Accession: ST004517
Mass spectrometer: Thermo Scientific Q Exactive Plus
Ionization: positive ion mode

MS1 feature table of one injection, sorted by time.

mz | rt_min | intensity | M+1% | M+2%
605.9691 | 11.57 | 5.6e5 | - | -
614.7743 | 11.57 | 5.5e5 | - | -
597.1634 | 11.57 | 5.1e5 | - | -
615.1758 | 11.57 | 5.1e5 | - | -
544.5328 | 11.57 | 5.0e5 | - | -
553.5387 | 11.57 | 5.0e5 | - | -
562.3446 | 11.57 | 4.9e5 | - | -
570.7480 | 11.57 | 4.9e5 | - | -
566.9959 | 11.57 | 4.8e5 | 64 | -
553.1373 | 11.57 | 4.7e5 | - | -
552.2072 | 11.58 | 2.1e6 | 28 | -
557.1624 | 11.58 | 1.4e6 | - | -
632.5855 | 11.58 | 7.0e5 | - | -
641.3920 | 11.58 | 7.0e5 | - | -
650.1957 | 11.58 | 6.0e5 | - | -
641.5915 | 11.58 | 5.9e5 | - | -
632.7863 | 11.58 | 5.8e5 | - | -
659.2022 | 11.58 | 5.6e5 | - | -
650.3967 | 11.58 | 5.1e5 | - | -
659.0012 | 11.60 | 5.5e5 | - | -
668.0068 | 11.60 | 4.9e5 | - | -
667.8065 | 11.60 | 4.7e5 | - | -
419.3156 | 11.61 | 9.8e5 | - | -
454.3523 | 11.61 | 6.9e5 | - | -
446.1560 | 11.62 | 6.3e5 | - | -
596.2342 | 11.64 | 1.7e6 | 29 | -
601.1882 | 11.64 | 6.2e5 | - | -
320.1318 | 11.64 | 5.7e5 | - | -
373.2739 | 11.65 | 4.3e6 | 27 | -
302.1753 | 11.65 | 2.1e6 | - | -
426.3215 | 11.65 | 1.1e6 | 24 | -
269.0812 | 11.66 | 7.4e5 | - | -
640.2606 | 11.68 | 7.9e5 | 36 | -
591.3183 | 11.69 | 5.9e5 | 33 | -
684.2865 | 11.71 | 2.1e6 | 37 | -
359.2585 | 11.71 | 6.9e5 | - | -
412.3061 | 11.71 | 6.7e5 | - | -
728.3123 | 11.73 | 1.8e6 | 39 | -
274.2744 | 11.73 | 4.8e5 | - | -
772.3384 | 11.75 | 1.4e6 | 46 | -
304.1911 | 11.75 | 9.1e5 | 24 | -
300.1597 | 11.77 | 2.2e6 | 22 | -
816.3644 | 11.77 | 1.3e6 | 42 | -
344.1893 | 11.77 | 1.1e6 | - | -
371.2584 | 11.79 | 2.2e6 | 25 | -
860.3908 | 11.79 | 1.2e6 | 43 | -
335.2371 | 11.79 | 6.0e5 | - | -
904.4171 | 11.80 | 9.4e5 | 47 | -
407.2795 | 11.81 | 2.6e6 | 26 | -
542.2895 | 11.81 | 1.4e6 | - | -
948.4431 | 11.81 | 6.5e5 | 44 | -
439.2128 | 11.83 | 6.2e5 | - | -
992.4692 | 11.83 | 5.8e5 | 58 | -
526.3562 | 11.83 | 5.3e5 | - | -
373.2739 | 11.83 | 4.9e5 | - | -
549.2777 | 11.84 | 2.4e6 | 55 | -
461.2255 | 11.84 | 7.6e5 | 56 | -
510.2383 | 11.84 | 5.1e5 | 45 | -
571.2910 | 11.85 | 3.1e6 | 58 | -
593.3042 | 11.85 | 2.9e6 | 61 | -
412.2905 | 11.85 | 2.8e6 | 19 | -
430.3164 | 11.85 | 1.1e6 | 28 | -
483.2383 | 11.85 | 9.9e5 | 48 | -
562.7778 | 11.85 | 8.1e5 | 50 | -
554.2646 | 11.85 | 7.4e5 | 57 | -
540.7644 | 11.85 | 6.6e5 | 76 | -
576.2776 | 11.85 | 6.1e5 | 53 | -
532.2512 | 11.85 | 5.9e5 | 62 | -
381.3113 | 11.85 | 4.6e5 | - | -
615.3173 | 11.87 | 2.1e6 | 66 | -
637.3303 | 11.87 | 2.0e6 | 68 | -
527.2647 | 11.87 | 1.3e6 | 54 | -
505.2516 | 11.87 | 1.0e6 | 42 | -
395.2641 | 11.87 | 8.1e5 | 18 | -
584.7910 | 11.87 | 7.7e5 | 56 | -
606.8039 | 11.87 | 5.3e5 | 77 | -
598.2907 | 11.87 | 5.2e5 | 55 | -
628.8171 | 11.87 | 5.2e5 | 61 | -
620.3039 | 11.87 | 4.7e5 | 51 | -
518.7513 | 11.87 | 4.5e5 | - | -
303.1704 | 11.88 | 2.0e6 | 17 | -
659.3433 | 11.88 | 1.5e6 | 71 | -
681.3562 | 11.88 | 1.4e6 | 65 | -
703.3693 | 11.88 | 1.3e6 | 73 | -
295.1441 | 11.88 | 1.2e6 | 19 | -
291.1703 | 11.88 | 5.0e5 | - | -
650.8298 | 11.88 | 4.3e5 | - | -
318.3004 | 11.89 | 2.8e6 | - | -
747.3953 | 11.89 | 9.0e5 | 76 | -
725.3821 | 11.89 | 8.7e5 | 90 | -
769.4074 | 11.89 | 7.8e5 | - | -
813.4331 | 11.89 | 7.1e5 | 75 | -
791.4212 | 11.89 | 5.9e5 | 84 | -
578.2809 | 11.89 | 5.3e5 | 57 | -
556.2677 | 11.89 | 4.3e5 | - | -
621.6779 | 11.91 | 7.8e5 | - | -
636.3537 | 11.91 | 7.0e5 | 94 | -
607.0026 | 11.91 | 6.9e5 | - | -
250.1778 | 11.91 | 6.4e5 | - | -
680.3786 | 11.91 | 5.5e5 | 83 | -
600.2936 | 11.91 | 5.2e5 | 74 | -
534.2544 | 11.91 | 4.5e5 | 43 | -
724.4041 | 11.91 | 4.5e5 | - | -
857.4596 | 11.91 | 4.3e5 | 81 | -
835.4474 | 11.91 | 4.3e5 | 119 | -
500.3788 | 11.92 | 3.4e6 | - | -
483.3522 | 11.92 | 1.1e6 | - | -
592.3261 | 11.92 | 6.2e5 | 105 | -
666.0383 | 11.92 | 5.9e5 | 76 | -
622.3466 | 11.92 | 4.3e5 | - | -
577.9867 | 11.93 | 6.7e5 | - | -
562.9761 | 11.93 | 6.4e5 | - | -
651.0290 | 11.93 | 6.3e5 | 121 | -
636.1161 | 11.93 | 5.3e5 | - | -
548.2989 | 11.93 | 4.9e5 | 96 | -
625.1095 | 11.93 | 4.6e5 | - | -
650.3724 | 11.96 | 8.7e5 | - | -
670.3628 | 11.96 | 7.8e5 | - | -
647.3742 | 11.96 | 7.2e5 | - | -
695.0539 | 11.96 | 6.7e5 | - | -
97.4244 | 11.97 | 3.5e6 | - | -
343.2948 | 11.97 | 2.3e6 | - | -
388.2475 | 11.97 | 2.0e6 | - | -
501.3822 | 11.97 | 1.2e6 | - | -
374.1985 | 11.97 | 1.1e6 | - | -
99.0134 | 11.97 | 1.1e6 | - | -
632.4572 | 11.97 | 1.0e6 | - | -
694.3963 | 11.97 | 9.0e5 | - | -
754.4281 | 11.97 | 7.8e5 | - | -
618.3630 | 11.97 | 7.3e5 | - | -
625.3605 | 11.97 | 7.1e5 | - | -
352.1961 | 11.97 | 5.9e5 | - | -
669.3874 | 11.99 | 1.2e6 | - | -
110.5215 | 11.99 | 1.0e6 | - | -
662.3904 | 11.99 | 1.0e6 | - | -
514.3578 | 11.99 | 1.0e6 | - | -
676.4841 | 11.99 | 7.7e5 | - | -
750.4361 | 11.99 | 5.5e5 | - | -
710.3974 | 11.99 | 4.7e5 | - | -
101.0596 | 11.99 | 4.4e5 | - | -
409.2941 | 12.00 | 2.3e6 | - | -
260.2579 | 12.00 | 1.1e6 | - | -
440.2852 | 12.00 | 7.5e5 | - | -
443.2999 | 12.00 | 6.7e5 | - | -
392.2870 | 12.00 | 5.1e5 | - | -
700.4082 | 12.01 | 5.5e5 | - | -
703.4117 | 12.02 | 8.6e5 | - | -
685.3953 | 12.02 | 4.8e5 | - | -
704.8997 | 12.02 | 4.4e5 | - | -
338.2168 | 12.04 | 1.8e6 | - | -
485.2670 | 12.04 | 1.2e6 | - | -
110.5215 | 12.04 | 9.3e5 | - | -
99.0133 | 12.04 | 7.8e5 | - | -
302.2687 | 12.05 | 9.4e5 | - | -
384.3080 | 12.05 | 4.9e5 | - | -
426.3055 | 12.06 | 2.1e6 | 22 | -
676.3877 | 12.06 | 7.0e5 | - | -
409.2792 | 12.06 | 6.8e5 | - | -
288.2531 | 12.08 | 3.3e6 | 18 | -
135.0802 | 12.08 | 2.0e6 | 8 | -
456.3676 | 12.09 | 3.8e6 | 31 | -
385.3096 | 12.09 | 3.0e6 | 30 | -
421.3306 | 12.09 | 1.0e6 | - | -
107.0854 | 12.09 | 6.5e5 | - | -
479.3367 | 12.09 | 6.1e5 | - | -
225.1960 | 12.10 | 4.9e5 | - | -
523.3626 | 12.10 | 4.4e5 | - | -
501.3498 | 12.10 | 4.4e5 | - | -
498.3630 | 12.11 | 1.1e6 | 28 | -
316.2843 | 12.11 | 5.0e5 | - | -
110.5216 | 12.13 | 1.5e6 | - | -
302.2145 | 12.13 | 1.4e6 | - | -
254.2477 | 12.13 | 5.9e5 | - | -
485.2674 | 12.14 | 1.6e6 | - | -
390.2633 | 12.14 | 6.6e5 | - | -
410.2742 | 12.14 | 5.9e5 | 17 | -
607.2997 | 12.14 | 5.4e5 | 48 | -
629.3133 | 12.14 | 5.2e5 | 79 | -
651.3263 | 12.14 | 4.6e5 | 65 | -
318.2062 | 12.15 | 5.1e5 | - | -
585.2873 | 12.15 | 4.3e5 | - | -
431.3152 | 12.18 | 5.4e5 | - | -
301.2159 | 12.18 | 4.6e5 | - | -
332.3156 | 12.19 | 2.5e6 | 20 | -
357.2785 | 12.19 | 2.3e6 | 28 | -
328.1903 | 12.19 | 1.2e6 | - | -
319.1901 | 12.22 | 1.4e6 | - | -
453.3566 | 12.22 | 1.2e6 | - | -
418.2119 | 12.22 | 8.0e5 | - | -
371.2577 | 12.22 | 6.5e5 | - | -
424.3051 | 12.22 | 6.1e5 | - | -
417.3358 | 12.22 | 5.7e5 | - | -
254.2476 | 12.22 | 5.2e5 | - | -
435.3465 | 12.22 | 4.9e5 | - | -
468.3311 | 12.23 | 1.3e6 | - | -
463.2133 | 12.23 | 1.2e6 | 28 | -
504.2400 | 12.23 | 1.1e6 | 27 | -
246.1214 | 12.23 | 7.5e5 | - | -
772.4297 | 12.23 | 5.7e5 | - | -
783.1849 | 12.23 | 5.0e5 | - | -
200.2370 | 12.25 | 1.9e6 | 12 | -
739.4096 | 12.25 | 5.1e5 | - | -
761.4228 | 12.25 | 4.5e5 | - | -
334.1468 | 12.26 | 1.6e6 | - | -
706.3893 | 12.26 | 5.7e5 | - | -
728.1519 | 12.26 | 5.2e5 | - | -
706.1391 | 12.26 | 4.8e5 | - | -
256.2633 | 12.27 | 1.6e6 | - | -
673.3704 | 12.27 | 6.7e5 | - | -
684.1250 | 12.27 | 6.6e5 | - | -
662.1121 | 12.27 | 5.6e5 | - | -
316.2843 | 12.28 | 2.5e6 | 20 | -
424.2900 | 12.28 | 8.0e5 | - | -
817.7700 | 12.28 | 5.9e5 | - | -
832.4433 | 12.28 | 5.9e5 | 116 | -
818.4389 | 12.28 | 4.7e5 | - | -
773.7433 | 12.30 | 8.6e5 | 115 | -
409.1616 | 12.30 | 8.3e5 | - | -
759.0678 | 12.30 | 7.2e5 | 136 | -
788.4185 | 12.30 | 6.7e5 | 112 | -
121.0645 | 12.30 | 5.1e5 | - | -
803.0934 | 12.30 | 5.1e5 | 139 | -
105.0696 | 12.30 | 5.0e5 | - | -
729.7173 | 12.31 | 1.1e6 | 88 | -
302.2687 | 12.31 | 1.1e6 | - | -
172.1694 | 12.31 | 1.0e6 | - | -
744.3926 | 12.31 | 9.5e5 | 115 | -
281.2472 | 12.31 | 8.6e5 | - | -
258.2791 | 12.31 | 7.1e5 | - | -
383.3305 | 12.31 | 5.6e5 | - | -
401.3412 | 12.31 | 5.5e5 | - | -
375.2891 | 12.32 | 1.7e6 | - | -
399.3254 | 12.32 | 1.6e6 | 26 | -
244.2634 | 12.32 | 1.4e6 | - | -
685.6914 | 12.32 | 1.2e6 | 108 | -
700.3666 | 12.32 | 1.0e6 | 111 | -
332.3155 | 12.32 | 1.0e6 | - | -
715.0420 | 12.32 | 9.5e5 | 108 | -
488.2451 | 12.32 | 9.2e5 | - | -
304.2845 | 12.32 | 8.1e5 | - | -
602.4465 | 12.32 | 4.6e5 | - | -
749.3872 | 12.32 | 4.3e5 | - | -
671.0164 | 12.34 | 1.3e6 | 74 | -
656.3410 | 12.34 | 1.1e6 | 100 | -
572.3996 | 12.34 | 8.0e5 | 24 | 43
953.9830 | 12.34 | 5.8e5 | - | -
705.0264 | 12.34 | 5.6e5 | - | -
975.4948 | 12.34 | 4.6e5 | - | -
558.4204 | 12.35 | 4.2e6 | 29 | 7
541.3934 | 12.35 | 1.2e6 | 31 | -
865.4288 | 12.35 | 1.1e6 | 74 | -
330.2061 | 12.35 | 9.6e5 | - | -
641.6657 | 12.35 | 8.8e5 | 83 | -
887.4423 | 12.35 | 8.4e5 | 105 | -
909.4553 | 12.35 | 8.1e5 | 90 | -
486.3445 | 12.35 | 6.9e5 | - | -
626.9902 | 12.35 | 6.7e5 | 90 | -
931.4679 | 12.35 | 6.0e5 | 117 | -
442.3184 | 12.35 | 5.7e5 | - | -
464.3315 | 12.35 | 5.2e5 | 58 | -
690.3516 | 12.35 | 5.1e5 | 82 | -
661.3351 | 12.35 | 5.1e5 | - | -
193.0492 | 12.35 | 4.9e5 | - | -
530.3701 | 12.35 | 4.4e5 | 59 | -
513.3418 | 12.35 | 4.4e5 | - | -
821.4026 | 12.36 | 1.2e6 | 88 | -
843.4156 | 12.36 | 1.1e6 | 84 | -
453.3053 | 12.36 | 1.1e6 | 23 | -
117.9593 | 12.36 | 5.2e5 | - | -
563.3759 | 12.36 | 4.8e5 | - | -
583.2990 | 12.36 | 4.7e5 | - | -
612.6490 | 12.36 | 4.5e5 | - | -
777.3762 | 12.38 | 1.7e6 | 83 | -
799.3892 | 12.38 | 1.3e6 | 95 | -
214.2527 | 12.38 | 6.1e5 | - | -
850.4051 | 12.38 | 4.8e5 | 99 | -
711.3371 | 12.39 | 2.6e6 | 87 | -
733.3502 | 12.39 | 2.6e6 | 88 | -
612.1699 | 12.39 | 2.5e6 | 34 | -
755.3632 | 12.39 | 2.0e6 | 87 | -
577.1330 | 12.39 | 1.1e6 | - | -
806.3791 | 12.39 | 9.3e5 | 85 | -
828.3924 | 12.39 | 6.9e5 | - | -
672.2979 | 12.39 | 5.3e5 | - | -
97.4242 | 12.39 | 5.0e5 | - | -
495.3308 | 12.39 | 4.5e5 | - | -
647.2515 | 12.40 | 4.0e6 | 35 | 16
595.1435 | 12.40 | 3.7e6 | 32 | -
667.3109 | 12.40 | 3.0e6 | 65 | -
324.1296 | 12.40 | 3.0e6 | 31 | -
689.3241 | 12.40 | 2.8e6 | 72 | -
344.6429 | 12.40 | 2.6e6 | 43 | -
645.2981 | 12.40 | 2.5e6 | 74 | -
591.3169 | 12.40 | 2.4e6 | 38 | -
303.1692 | 12.40 | 2.4e6 | 26 | -
615.3143 | 12.40 | 2.4e6 | 35 | -
382.2431 | 12.40 | 1.2e6 | 18 | -
468.2474 | 12.40 | 1.1e6 | - | -
149.0232 | 12.40 | 1.1e6 | - | -
180.1016 | 12.40 | 1.0e6 | - | -
740.3396 | 12.40 | 1.0e6 | 70 | -
784.3662 | 12.40 | 8.8e5 | 88 | -
291.1700 | 12.40 | 8.7e5 | - | -
718.3274 | 12.40 | 8.1e5 | 84 | -
762.3537 | 12.40 | 7.8e5 | 114 | -
658.7979 | 12.40 | 7.8e5 | - | -
333.1349 | 12.40 | 7.4e5 | - | -
636.7846 | 12.40 | 5.2e5 | 48 | -
177.0544 | 12.40 | 4.5e5 | - | -
623.2850 | 12.42 | 1.8e6 | 65 | -
470.3833 | 12.42 | 1.7e6 | 38 | -
417.3357 | 12.42 | 1.6e6 | 31 | -
696.3136 | 12.42 | 7.7e5 | 89 | -
674.3007 | 12.42 | 7.5e5 | - | -
652.2878 | 12.42 | 6.9e5 | 66 | -
381.3147 | 12.42 | 5.4e5 | - | -
498.3264 | 12.42 | 5.3e5 | - | -
328.1541 | 12.42 | 4.8e5 | - | -
1097.4606 | 12.42 | 4.4e5 | - | -
639.1702 | 12.43 | 1.4e6 | - | -
656.1964 | 12.43 | 1.3e6 | - | -
964.3798 | 12.43 | 9.8e5 | - | -
1008.4057 | 12.43 | 8.8e5 | - | -
601.2720 | 12.43 | 8.0e5 | 60 | -
1052.4318 | 12.43 | 7.3e5 | 59 | -
621.1592 | 12.43 | 6.8e5 | - | -
579.2596 | 12.43 | 6.4e5 | - | -
744.2482 | 12.43 | 6.3e5 | - | -
630.2755 | 12.43 | 5.7e5 | 58 | -
876.3273 | 12.44 | 1.4e6 | 45 | -
832.3013 | 12.44 | 1.3e6 | - | -
920.3534 | 12.44 | 1.2e6 | 55 | -
788.2750 | 12.44 | 1.1e6 | - | -
410.2381 | 12.44 | 9.9e5 | - | -
346.3312 | 12.44 | 9.1e5 | - | -
287.2368 | 12.44 | 7.6e5 | - | -
258.2791 | 12.44 | 6.7e5 | - | -
535.2327 | 12.44 | 6.4e5 | - | -
557.2459 | 12.44 | 6.1e5 | - | -
298.2739 | 12.46 | 1.4e6 | - | -
272.2946 | 12.47 | 9.6e5 | - | -
286.2740 | 12.47 | 8.5e5 | - | -
258.1339 | 12.47 | 5.3e5 | - | -
217.1074 | 12.47 | 4.4e5 | - | -
332.2216 | 12.48 | 1.6e6 | - | -
453.3568 | 12.48 | 7.1e5 | - | -
272.2581 | 12.48 | 5.7e5 | - | -
199.1690 | 12.48 | 5.3e5 | - | -
288.1591 | 12.49 | 3.1e6 | - | -
437.1928 | 12.49 | 1.4e6 | - | -
412.3052 | 12.49 | 1.0e6 | 24 | -
556.3624 | 12.49 | 4.9e5 | - | -
135.0801 | 12.49 | 4.4e5 | - | -
484.3473 | 12.51 | 3.1e6 | 20 | -
298.1436 | 12.51 | 8.9e5 | - | -
308.1254 | 12.52 | 2.0e6 | - | -
315.2527 | 12.52 | 1.6e6 | - | -
556.4047 | 12.52 | 1.5e6 | 35 | -
297.2423 | 12.52 | 1.5e6 | - | -
279.2317 | 12.52 | 8.3e5 | - | -
330.2459 | 12.52 | 7.8e5 | - | -
467.3208 | 12.52 | 7.3e5 | - | -
201.0541 | 12.52 | 6.3e5 | - | -
313.3212 | 12.52 | 4.7e5 | - | -
88.5090 | 12.52 | 4.5e5 | - | -
396.2588 | 12.53 | 3.8e6 | 19 | -
120.0254 | 12.53 | 6.4e5 | - | -
349.1520 | 12.53 | 5.4e5 | - | -
321.2420 | 12.53 | 4.5e5 | - | -
110.5216 | 12.55 | 2.9e6 | - | -
299.2578 | 12.55 | 5.3e5 | - | -
286.3101 | 12.56 | 2.7e6 | 18 | -
346.3312 | 12.56 | 2.6e6 | 18 | -
327.0077 | 12.56 | 2.3e6 | 10 | 96
97.9686 | 12.56 | 9.0e5 | - | -
331.0016 | 12.56 | 7.8e5 | - | -
99.0135 | 12.57 | 2.1e6 | - | -
468.3158 | 12.57 | 8.9e5 | - | -
255.1952 | 12.57 | 5.7e5 | - | -
431.3147 | 12.57 | 4.4e5 | - | -
455.3512 | 12.58 | 1.1e6 | - | -
258.2790 | 12.58 | 6.3e5 | - | -
390.3572 | 12.58 | 4.6e5 | - | -
97.5143 | 12.60 | 2.1e6 | - | -
100.5098 | 12.60 | 1.4e6 | - | -
111.9682 | 12.60 | 9.3e5 | - | -
131.9741 | 12.60 | 7.6e5 | - | -
371.3263 | 12.60 | 7.0e5 | - | -
155.9934 | 12.60 | 5.1e5 | - | -
537.3783 | 12.60 | 5.0e5 | 62 | -
392.2872 | 12.61 | 1.1e6 | - | -
373.2733 | 12.61 | 1.0e6 | - | -
417.3357 | 12.61 | 8.6e5 | 26 | -
264.1318 | 12.61 | 7.6e5 | - | -
515.3652 | 12.61 | 6.5e5 | 45 | -
471.3400 | 12.61 | 5.8e5 | 64 | -
725.3331 | 12.61 | 4.9e5 | - | -
393.2854 | 12.62 | 3.9e6 | 24 | -
360.3103 | 12.62 | 2.6e6 | 23 | -
109.0223 | 12.62 | 2.5e6 | 10 | -
